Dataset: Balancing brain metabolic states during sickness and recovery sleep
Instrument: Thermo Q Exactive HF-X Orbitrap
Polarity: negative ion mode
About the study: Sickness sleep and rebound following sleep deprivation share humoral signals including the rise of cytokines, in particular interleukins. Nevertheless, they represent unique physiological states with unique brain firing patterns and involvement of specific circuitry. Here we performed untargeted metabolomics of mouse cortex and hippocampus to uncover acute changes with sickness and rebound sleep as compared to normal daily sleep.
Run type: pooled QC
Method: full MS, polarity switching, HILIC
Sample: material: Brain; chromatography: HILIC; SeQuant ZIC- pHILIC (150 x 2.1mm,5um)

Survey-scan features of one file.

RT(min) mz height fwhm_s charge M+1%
0.18 94.9805 8.5e6 5 - -
0.20 166.0541 9.2e6 5 - -
0.22 94.9805 9.0e6 19 - -
0.72 166.0542 9.7e6 30 - -
0.77 94.9805 9.2e6 16 - -
1.02 94.9805 9.3e6 19 - -
1.08 166.0542 1.0e7 25 - -
1.23 255.2329 1.8e7 3 1 18
1.25 311.1685 4.7e7 10 1 18
1.25 325.1841 4.6e7 9 1 18
1.25 265.1478 3.3e7 8 1 14
1.25 339.1996 2.3e7 9 1 20
1.25 297.1528 1.7e7 9 1 17
1.25 392.9765 7.5e6 11 1 9
1.25 293.1793 5.4e6 8 1 16
1.27 834.5303 5.1e6 8 1 50
1.29 255.2328 1.6e8 4 1 17
1.29 281.2484 4.9e7 6 1 19
1.29 327.2327 1.3e7 9 1 26
1.30 303.2327 1.9e8 10 1 22
1.30 279.2328 5.2e6 9 1 19
1.32 91.0220 7.0e6 10 - -
1.32 227.2015 6.3e6 8 1 15
1.32 115.0763 5.1e6 11 - -
1.36 199.1702 5.7e6 10 1 12
1.38 695.4282 2.2e7 9 1 46
1.40 165.0407 1.3e8 11 1 4
1.40 239.0596 1.0e8 12 1 7
1.40 313.0783 4.4e7 11 1 5
1.40 91.0220 2.0e7 7 1 3
1.40 149.0094 1.8e7 11 1 5
1.40 240.0592 1.6e7 12 1 6
1.40 166.0403 1.3e7 9 1 5
1.40 314.0778 7.9e6 11 1 11
1.42 223.0282 6.9e7 12 1 6
1.42 297.0469 1.2e7 11 1 4
1.42 224.0278 1.1e7 11 1 5
1.42 311.0991 9.5e6 10 1 6
1.43 157.1232 1.9e7 8 1 10
1.43 94.9805 7.7e6 11 - -
1.45 283.2641 7.4e8 14 1 20
1.45 419.2931 7.0e6 14 1 30
1.45 70.8169 6.5e6 13 - -
1.45 449.3036 5.5e6 16 1 28
1.47 70.8174 6.1e6 18 - -
1.49 143.1076 6.8e6 6 - -
1.49 357.3009 6.5e6 14 1 25
1.51 255.2329 1.6e8 13 1 17
1.51 265.1478 8.1e6 7 - -
1.51 106.0409 7.8e6 4 - -
1.51 279.1239 7.5e6 14 1 19
1.51 283.2555 5.7e6 12 1 18
1.53 282.2803 1.2e8 18 1 18
1.53 413.1968 6.8e6 14 1 25
1.55 129.0920 5.2e6 7 1 8
1.56 254.2489 8.8e6 14 1 16
1.60 106.0409 7.8e6 4 - -
1.60 149.0094 7.6e6 10 - -
1.64 524.2782 6.5e6 11 1 33
1.68 115.0763 1.2e7 6 1 6
1.73 106.0409 8.9e6 4 - -
1.77 556.3256 9.9e6 7 1 29
1.77 409.2359 9.4e6 7 1 19
1.77 94.9805 9.4e6 20 - -
1.77 435.2513 6.9e6 8 1 20
1.79 101.0607 8.4e6 8 - -
1.81 166.0541 1.0e7 35 - -
1.81 121.0294 6.6e6 26 - -
1.81 190.1448 6.1e6 3 - -
1.81 117.0556 5.9e6 3 - -
1.81 87.0451 5.6e6 30 - -
1.83 91.0220 9.8e6 8 - -
1.84 149.0007 1.3e7 10 - -
1.88 174.9565 5.6e6 8 1 1
1.90 128.0352 6.1e6 45 - -
1.92 166.0542 1.7e7 7 1 5
1.94 89.0243 1.4e7 6 1 3
1.94 94.9805 9.3e6 13 - -
1.97 75.0086 1.8e8 4 - -
1.99 149.0007 8.4e6 6 - -
2.01 75.0087 3.4e8 4 - -
2.01 255.2328 6.1e6 4 - -
2.01 115.0763 5.2e6 13 - -
2.05 75.0086 4.3e8 4 - -
2.11 75.0086 5.2e8 4 1 0
2.11 76.0120 1.3e7 6 - -
2.12 75.0086 5.7e8 6 1 0
2.16 75.0086 6.1e8 4 - -
2.18 255.2328 6.6e6 15 - -
2.20 75.0087 5.6e8 6 - -
2.24 75.0086 5.9e8 4 1 3
2.25 91.0220 8.0e6 22 - -
2.25 128.0352 6.9e6 20 - -
2.25 157.1232 5.2e6 9 - -
2.27 94.9805 7.6e6 4 - -
2.27 115.0763 5.1e6 7 - -
2.31 75.0086 5.8e8 11 1 3
2.33 94.9805 7.5e6 7 - -
2.37 149.0007 1.2e7 26 1 4
2.39 76.0120 1.2e7 4 - -
2.40 94.9805 8.9e6 9 - -
2.40 166.0542 8.8e6 25 - -
2.40 75.0034 5.4e6 3 - -
2.42 75.0035 5.4e6 16 - -
2.46 75.0086 3.9e8 9 - -
2.46 255.2328 6.1e6 12 - -
2.46 115.0763 5.8e6 10 - -
2.46 128.0351 5.4e6 6 - -
2.48 75.0086 3.6e8 7 1 2
2.48 106.0408 5.1e6 3 - -
2.52 106.0409 6.2e6 6 - -
2.59 75.0087 2.6e8 3 1 0
2.59 94.9805 1.0e7 9 - -
2.63 75.0087 2.1e8 7 1 3
2.65 283.2641 1.6e7 27 - -
2.65 255.2328 6.7e6 16 - -
2.65 101.0607 5.0e6 15 - -
2.76 75.0087 9.0e7 11 - -
2.76 106.0410 5.8e7 6 - -
2.76 83.0250 6.0e6 11 - -
2.82 91.0301 6.3e6 8 - -
2.85 166.0542 9.1e6 15 - -
2.87 106.0410 9.4e7 4 1 6
2.87 83.0251 1.6e7 6 1 3
2.87 107.0362 1.1e7 4 1 4
2.87 109.0406 8.7e6 8 - -
2.87 91.0301 6.4e6 3 1 6
2.87 133.9917 6.2e6 4 - -
2.87 145.0519 5.6e6 8 1 6
2.89 237.1244 1.2e7 8 1 12
2.89 94.9805 1.1e7 17 - -
2.93 121.0406 9.5e7 3 1 6
2.93 264.1370 2.6e7 3 1 12
2.93 121.0295 2.2e7 6 1 7
2.93 84.9512 2.1e7 4 - -
2.93 71.0138 2.0e7 7 1 7
2.93 85.0295 1.7e7 3 - -
2.93 87.0450 1.7e7 4 1 6
2.93 133.0869 1.2e7 4 - -
2.93 556.3258 6.7e6 4 1 27
2.93 117.0556 6.2e6 4 - -
2.93 123.0563 5.2e6 6 1 6
2.95 175.0723 2.2e7 4 - -
2.95 89.0244 2.0e7 10 - -
2.95 129.0192 1.0e7 4 1 4
2.95 125.0355 9.3e6 4 - -
2.95 113.0356 7.5e6 3 - -
2.95 73.0294 6.8e6 6 1 3
2.95 115.0400 6.1e6 4 1 5
2.96 87.0087 3.1e7 3 - -
3.04 75.0087 1.6e7 4 - -
3.04 106.0409 5.5e6 12 - -
3.06 89.0243 1.5e8 4 1 4
3.06 94.9805 1.2e7 6 - -
3.06 283.2641 9.2e6 18 - -
3.08 89.0243 1.7e8 4 1 3
3.10 75.0087 1.4e7 13 - -
3.11 89.0243 2.3e8 3 - -
3.11 94.9805 1.3e7 10 - -
3.13 166.0178 6.6e6 4 - -
3.15 115.0763 5.2e6 9 - -
3.17 89.0243 3.0e8 6 - -
3.17 218.1032 1.7e7 16 1 9
3.19 89.0243 3.5e8 6 - -
3.19 166.0541 1.0e7 22 - -
3.19 91.0219 6.2e6 4 - -
3.21 166.0178 8.0e6 7 1 4
3.23 89.0243 5.4e8 9 - -
3.24 89.0243 4.7e8 6 - -
3.24 115.0763 5.2e6 6 - -
3.30 89.0243 4.9e8 6 1 5
3.36 89.0243 6.6e8 4 1 4
3.38 89.0243 6.9e8 4 1 5
3.38 106.0409 1.1e7 4 1 6
3.41 89.0243 8.8e8 4 1 4
3.45 89.0226 6.4e6 4 - -
3.47 89.0310 1.2e7 9 - -
3.47 89.0184 8.7e6 6 - -
3.49 90.0276 4.7e7 7 1 1
3.49 187.0419 1.4e7 6 1 9
3.53 187.0417 2.2e7 8 1 5
3.53 186.0454 6.2e6 15 1 4
3.53 221.0121 5.8e6 6 - -
3.54 89.0243 1.5e9 4 1 0
3.58 89.0243 1.5e9 6 1 4
3.62 187.0418 1.4e7 9 - -
3.66 89.0243 1.1e9 6 - -
3.69 181.0505 6.8e6 4 1 9
3.71 89.0244 4.2e8 9 1 4
3.75 187.0418 1.8e7 5 1 6
3.75 166.0541 1.1e7 18 - -
3.75 106.0410 6.5e6 5 - -
3.75 134.0471 5.6e6 7 - -
3.75 221.0122 5.2e6 3 - -
3.77 91.0219 6.5e6 18 - -
3.79 94.9805 1.3e7 37 - -
3.83 166.0542 1.1e7 17 - -
3.83 115.0763 5.4e6 16 - -
3.86 89.0243 1.4e8 6 - -
3.86 94.9805 1.3e7 10 - -
3.88 134.0471 2.3e7 8 - -
3.94 134.0471 6.6e7 7 1 5
3.94 191.0196 5.0e6 22 - -
3.99 94.9805 1.3e7 8 - -
3.99 191.0196 5.8e6 8 - -
3.99 115.0763 5.5e6 9 - -
4.03 266.0894 6.8e6 18 1 11
4.05 134.0471 1.0e8 8 1 6
4.11 134.0471 8.6e7 14 1 6
4.11 129.0193 6.3e6 12 - -
4.14 94.9805 1.2e7 4 - -
4.16 157.1232 5.1e6 51 - -
4.20 134.0471 4.8e7 6 - -
4.20 166.0541 1.1e7 9 - -
4.24 94.9805 1.3e7 9 - -
4.26 89.0243 1.8e7 7 - -
4.26 129.0192 6.8e6 7 - -
4.26 91.0220 6.3e6 9 - -
4.26 115.0763 5.3e6 11 - -
4.29 91.0220 6.5e6 11 - -
4.37 135.0662 1.4e7 5 - -
4.37 166.0542 1.1e7 30 - -
4.37 191.0196 8.1e6 18 - -
4.37 129.0192 7.3e6 7 - -
4.37 128.0352 5.7e6 18 - -
4.37 115.0763 5.4e6 5 - -
4.39 89.0243 2.0e7 7 - -
4.39 91.0399 6.7e6 6 1 4
4.41 129.0193 6.8e6 6 - -
4.46 135.0661 5.1e7 3 - -
4.46 91.0400 7.9e6 13 1 3
4.46 128.0352 7.3e6 6 - -
4.52 87.0451 7.7e6 9 - -
4.52 136.0694 6.6e6 6 - -
4.52 157.1232 5.3e6 6 - -
4.54 89.0244 2.1e7 15 - -
4.54 115.0763 5.4e6 12 - -
4.56 191.0196 1.1e7 38 1 7
4.56 124.9912 9.2e6 3 - -
4.58 279.1255 5.6e6 15 1 11
4.59 135.0662 1.4e8 12 1 6
4.59 94.9805 1.3e7 23 - -
4.59 129.0193 8.9e6 6 - -
4.61 128.0352 1.5e7 13 - -
4.61 87.0451 8.3e6 12 1 5
4.65 124.9913 5.1e7 6 - -
4.67 124.9912 4.6e7 4 1 3
4.69 89.0244 1.7e7 7 - -
4.72 124.9912 5.6e7 7 1 2
4.72 128.0352 1.5e7 10 - -
4.76 94.9805 1.4e7 7 - -
4.78 89.0243 1.9e7 9 - -
4.78 106.0409 7.4e6 14 1 6
4.78 91.0220 6.4e6 12 - -
4.78 115.0763 5.6e6 16 - -
4.80 243.0621 1.5e7 18 1 11
4.80 94.9805 1.4e7 8 - -
4.80 128.0352 1.2e7 5 - -
4.84 111.0199 9.1e6 18 1 4
4.86 94.9805 1.3e7 7 - -
4.88 124.9913 3.3e7 5 - -
4.91 89.0243 1.7e7 9 - -
4.95 94.9806 1.3e7 6 - -
4.95 129.0192 6.7e6 6 - -
4.99 124.9913 2.2e7 9 - -
4.99 89.0244 1.7e7 10 - -
4.99 94.9805 1.3e7 5 - -
4.99 135.0662 8.3e6 5 - -
5.01 166.0542 1.0e7 20 - -
5.01 91.0220 6.5e6 11 1 12
5.01 103.0148 6.2e6 11 1 2
5.03 94.9806 1.3e7 6 - -
5.03 128.0353 8.2e6 7 - -
5.04 91.0220 6.3e6 3 1 13
5.08 135.0312 9.8e6 10 1 5
5.08 164.0717 8.4e6 7 1 1
5.10 94.9806 1.4e7 16 - -
5.10 103.0148 5.4e6 15 - -
5.12 89.0244 1.5e7 12 - -
5.14 115.0763 5.5e6 12 - -
5.16 106.0410 8.3e6 9 - -
5.20 164.0717 1.1e7 9 1 9
5.21 174.0988 1.6e7 9 - -
5.21 166.0542 1.1e7 10 - -
5.23 157.1233 5.3e6 38 - -
5.25 91.0220 6.7e6 20 - -
5.25 129.0193 6.2e6 8 - -
5.25 115.0764 5.3e6 10 - -
5.29 166.0542 1.1e7 8 - -
5.33 128.0353 5.2e6 12 - -
5.50 166.0542 1.2e7 9 - -
5.50 129.0193 6.2e6 15 - -
5.50 106.0410 5.1e6 5 1 5
5.59 94.9806 1.4e7 7 - -
5.67 129.0193 5.6e6 11 - -
5.70 166.0542 1.2e7 10 - -
5.70 91.0220 6.4e6 12 - -
5.74 115.0763 5.1e6 11 - -
5.86 130.0871 6.2e6 6 - -
5.87 166.0542 1.3e7 18 - -
5.87 129.0192 5.9e6 11 - -
5.89 94.9805 1.5e7 5 - -
5.89 128.0352 5.4e6 8 - -
5.91 130.0872 1.1e7 7 - -
5.93 137.1044 9.6e6 7 - -
5.99 129.0193 6.5e6 8 - -
6.01 130.0872 1.4e7 8 1 6
6.04 115.0763 5.4e6 16 - -
6.12 94.9805 1.8e7 11 - -
6.14 115.0763 5.3e6 11 - -
6.19 91.0220 7.0e6 15 - -
6.31 267.0734 3.2e7 12 1 11
6.33 137.1044 9.2e6 9 - -
6.34 115.0764 5.1e6 9 - -
6.38 94.9806 2.0e7 18 - -
6.38 91.0220 6.5e6 17 - -
6.38 151.0261 5.2e6 18 1 5
6.40 129.0193 7.1e6 7 - -
6.42 199.0376 1.3e7 32 1 5
6.42 128.0353 5.5e6 9 - -
6.42 157.1233 5.1e6 76 - -
6.46 94.9805 2.0e7 6 - -
6.55 94.9805 2.0e7 7 - -
6.55 96.9697 7.3e6 3 - -
6.55 128.0353 6.1e6 8 - -
6.57 129.0193 5.6e6 7 - -
6.57 91.0221 5.5e6 7 - -
6.63 94.9805 1.9e7 5 - -
6.63 96.9697 1.5e7 5 - -
6.63 226.9963 6.5e6 11 - -
6.64 166.0542 2.1e7 24 1 6
6.64 106.0411 1.7e7 5 - -
6.64 148.0516 7.4e6 8 - -
6.64 171.0674 7.2e6 5 - -
6.64 131.0362 7.1e6 5 - -
6.64 109.0406 6.8e6 5 - -
6.64 267.0734 6.7e6 5 1 8
6.64 163.0622 6.2e6 5 - -
6.64 157.0518 5.8e6 5 - -
6.64 137.1044 5.2e6 5 - -
6.68 94.9805 1.9e7 3 - -
6.68 98.9667 6.8e6 3 - -
6.74 96.9696 2.7e7 7 - -
6.74 94.9805 1.9e7 16 - -
6.74 135.0298 5.5e6 7 - -
6.78 98.9667 9.3e6 8 - -
6.78 129.0193 6.0e6 5 - -
6.80 128.0352 6.6e6 10 - -
6.81 96.9696 3.7e7 9 - -
6.81 135.0298 9.9e6 5 - -
6.85 96.9697 3.6e7 5 - -
6.89 94.9806 1.7e7 6 - -
6.91 98.9667 2.0e7 14 - -
6.93 135.0298 2.7e7 5 1 4
6.93 94.9805 1.7e7 11 - -
6.96 96.9696 5.3e7 9 1 0
6.98 173.0090 9.1e6 14 1 6
6.98 246.0570 5.4e6 30 - -
7.02 208.9345 5.0e6 17 - -
7.04 128.0352 6.7e6 17 - -
7.08 96.9696 6.6e7 10 1 1
7.08 317.0987 5.6e6 8 1 12
7.10 226.9963 1.7e7 27 1 7
7.10 191.0196 9.3e6 30 - -
7.10 129.0192 8.0e6 10 - -
7.10 208.9857 6.3e6 28 1 6
7.13 116.0715 6.0e6 3 1 5
7.17 96.9697 1.2e7 8 - -
7.21 129.0192 7.0e6 6 - -
7.21 91.0220 5.4e6 9 - -
7.23 94.9805 2.0e7 17 - -
7.25 129.0192 7.3e6 6 - -
7.30 166.0542 1.2e7 7 - -
7.32 135.0298 1.3e7 6 1 4
7.32 91.0220 5.4e6 5 - -
7.36 166.0541 1.2e7 7 - -
7.38 94.9805 2.0e7 8 - -
7.38 129.0192 8.1e6 5 - -
7.38 91.0220 5.5e6 7 - -
7.42 128.0352 7.1e6 12 - -
7.45 94.9805 2.0e7 10 - -
7.51 128.0352 6.3e6 5 - -
7.53 91.0220 5.5e6 16 - -
7.57 166.0541 1.1e7 18 - -
7.64 94.9805 1.9e7 8 - -
7.64 128.0352 7.3e6 10 - -
7.72 245.0429 2.3e7 9 1 7
7.74 190.0937 1.1e7 10 - -
7.74 180.0665 9.5e6 8 1 12
7.74 182.0731 9.0e6 10 1 7
7.75 91.0220 5.4e6 12 - -
7.77 191.0196 9.8e6 41 - -
7.83 128.0352 7.0e6 27 - -
7.85 94.9805 1.9e7 20 - -
7.85 147.0297 5.7e6 12 - -
7.87 166.0542 9.8e6 10 - -
7.89 91.0220 5.2e6 5 - -
8.00 191.0196 1.1e7 18 - -
8.00 129.0192 1.1e7 37 - -
8.00 147.0298 6.8e6 11 - -
